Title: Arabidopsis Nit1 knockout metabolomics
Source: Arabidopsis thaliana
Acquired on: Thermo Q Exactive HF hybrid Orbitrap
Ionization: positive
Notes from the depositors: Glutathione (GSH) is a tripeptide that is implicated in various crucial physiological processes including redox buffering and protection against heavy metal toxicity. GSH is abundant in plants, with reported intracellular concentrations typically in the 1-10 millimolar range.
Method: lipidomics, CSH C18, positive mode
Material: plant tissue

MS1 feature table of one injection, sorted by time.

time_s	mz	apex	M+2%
144	1063.844	4.4e5	-
144	599.410	1.7e6	-
144	772.477	1.6e6	11
144	617.420	9.8e5	-
144	283.206	7.8e5	-
144	794.459	5.3e5	-
145	822.490	2.3e6	13
145	801.476	8.8e5	17
146	453.355	1.3e6	-
146	413.363	1.1e6	-
146	497.363	5.5e5	-
146	1064.095	5.2e5	-
146	433.310	6.7e5	-
147	415.300	2.9e6	4
148	353.267	5.7e5	-
148	301.141	2.5e6	-
148	284.331	1.7e6	-
149	680.487	3.1e6	9
149	390.280	1.1e6	-
149	214.099	6.0e5	-
150	282.279	4.8e5	-
151	354.337	1.9e6	-
151	399.395	7.2e5	-
151	376.319	7.0e5	-
151	654.332	5.1e5	-
151	336.326	4.4e5	-
151	758.461	2.4e6	13
151	565.405	1.1e6	10
151	513.358	8.7e5	-
151	780.443	4.8e5	-
152	848.506	7.8e5	16
154	141.001	3.2e6	-
154	400.379	6.8e5	-
154	421.254	7.3e5	-
154	415.237	6.5e5	-
155	1064.345	5.5e5	-
155	483.225	4.6e5	-
155	683.544	2.1e6	8
155	745.515	9.4e5	13
155	802.523	7.2e5	21
155	735.487	5.2e5	36
155	481.368	4.6e5	-
155	639.404	4.5e5	25
155	337.293	4.3e5	-
155	593.276	1.1e6	9
155	140.068	8.4e5	-
155	682.404	7.1e5	-
155	706.503	6.4e5	-
155	369.240	5.1e5	52
156	313.274	2.8e6	-
156	660.422	2.7e6	9
156	239.237	5.2e5	-
157	679.419	2.5e6	13
157	674.464	2.2e6	14
158	600.417	3.1e6	-
158	799.461	1.2e6	-
158	801.476	8.3e5	-
158	150.353	7.6e5	-
158	285.222	6.9e5	-
158	150.357	5.1e5	-
158	163.133	1.5e6	-
159	806.458	1.6e6	12
159	828.440	7.6e5	22
159	696.482	8.3e5	-
160	783.466	1.0e6	-
162	163.133	1.5e6	-
162	214.074	5.0e5	-
163	282.222	9.5e5	-
163	419.277	5.2e5	-
164	415.300	4.3e5	-
164	520.283	4.4e5	41
165	676.417	9.9e5	-
165	666.435	8.5e5	-
165	790.524	7.2e5	-
165	664.456	5.6e5	-
165	654.435	2.6e6	7
165	698.399	4.2e5	-
166	623.408	3.2e6	13
166	565.404	1.0e6	-
166	646.485	6.9e5	15
166	308.295	4.5e5	-
167	379.282	2.4e6	-
167	181.122	6.8e5	-
167	785.482	4.3e5	-
167	799.461	7.5e5	-
167	678.471	6.9e5	-
167	520.369	4.3e5	-
168	783.466	5.5e5	-
169	599.410	2.6e6	-
170	270.243	4.0e6	-
170	748.477	2.4e6	10
170	244.191	1.5e6	-
170	208.170	1.1e6	-
170	770.459	7.9e5	19
170	209.154	7.4e5	-
170	250.178	6.9e5	-
170	191.143	4.3e5	-
170	227.212	9.4e5	-
170	473.432	9.0e5	-
170	430.364	7.8e5	-
170	193.159	5.5e5	-
170	211.170	5.0e5	-
170	424.283	4.9e5	-
172	284.295	4.9e5	-
172	379.282	4.8e6	3
172	776.508	1.3e6	22
172	567.421	8.1e5	-
172	374.327	7.6e5	-
172	799.462	6.9e5	-
173	357.300	7.1e5	-
173	783.466	7.0e5	-
173	150.354	5.2e5	-
173	636.424	8.6e5	7
174	824.545	1.8e6	13
175	301.141	3.8e6	2
175	623.408	3.4e6	9
175	801.478	2.8e6	14
175	646.485	5.1e5	-
175	796.521	1.6e6	19
175	583.437	1.5e6	6
175	1071.640	5.0e5	-
175	607.397	4.6e5	-
176	802.524	2.0e6	18
176	780.527	1.4e6	13
176	787.489	1.1e6	-
176	745.490	8.2e5	17
176	760.477	6.8e5	-
176	324.217	3.0e6	-
177	326.306	6.6e5	-
177	461.364	5.9e5	-
177	904.694	4.9e5	-
177	518.369	4.7e5	-
178	734.462	6.7e5	-
178	439.357	5.4e5	-
178	850.522	2.1e6	15
178	283.263	1.6e6	-
178	150.354	1.0e6	-
178	226.180	4.2e6	-
178	600.417	3.4e6	-
178	270.243	3.4e6	-
178	778.511	1.8e6	-
178	794.534	1.6e6	-
178	473.432	1.4e6	-
178	599.409	1.2e6	-
178	430.364	1.2e6	-
178	227.212	1.2e6	-
178	181.122	1.0e6	-
178	193.159	8.3e5	-
178	211.170	8.3e5	-
178	150.357	7.4e5	-
178	491.352	6.4e5	-
178	209.154	6.3e5	-
178	208.170	6.0e5	-
178	175.148	5.6e5	-
178	581.421	5.1e5	-
178	658.445	5.0e5	-
178	150.604	4.6e5	-
178	761.483	4.3e5	-
179	270.279	5.2e5	-
179	250.178	5.2e5	-
179	310.311	5.4e5	-
179	745.489	5.0e5	-
179	565.404	4.3e5	-
180	1154.004	3.8e6	-
180	975.566	1.5e6	20
180	810.529	1.3e6	18
180	1161.999	8.7e5	-
180	1161.665	8.7e5	-
180	1162.334	8.7e5	-
180	986.606	8.5e5	18
180	611.467	6.3e5	-
180	970.611	6.1e5	-
180	827.493	5.7e5	-
180	455.335	5.6e5	-
180	247.167	5.4e5	-
180	429.253	4.3e5	-
180	362.327	4.4e6	-
180	801.478	2.4e6	13
180	711.576	1.6e6	-
180	796.520	1.5e6	17
180	327.290	1.4e6	-
180	991.561	8.8e5	18
180	435.270	8.4e5	-
181	792.519	7.5e5	-
181	284.295	5.7e5	-
181	555.315	7.8e5	-
181	550.359	7.7e5	-
181	696.527	5.1e5	-
181	544.364	5.0e5	-
181	829.506	4.2e5	26
182	830.457	1.5e6	9
182	815.493	8.9e5	-
182	652.501	5.1e5	-
182	233.112	5.0e5	-
182	196.619	4.6e5	-
182	973.551	1.3e6	-
182	736.477	8.6e5	-
182	715.404	4.3e5	-
183	583.437	1.2e6	-
183	827.493	6.6e5	-
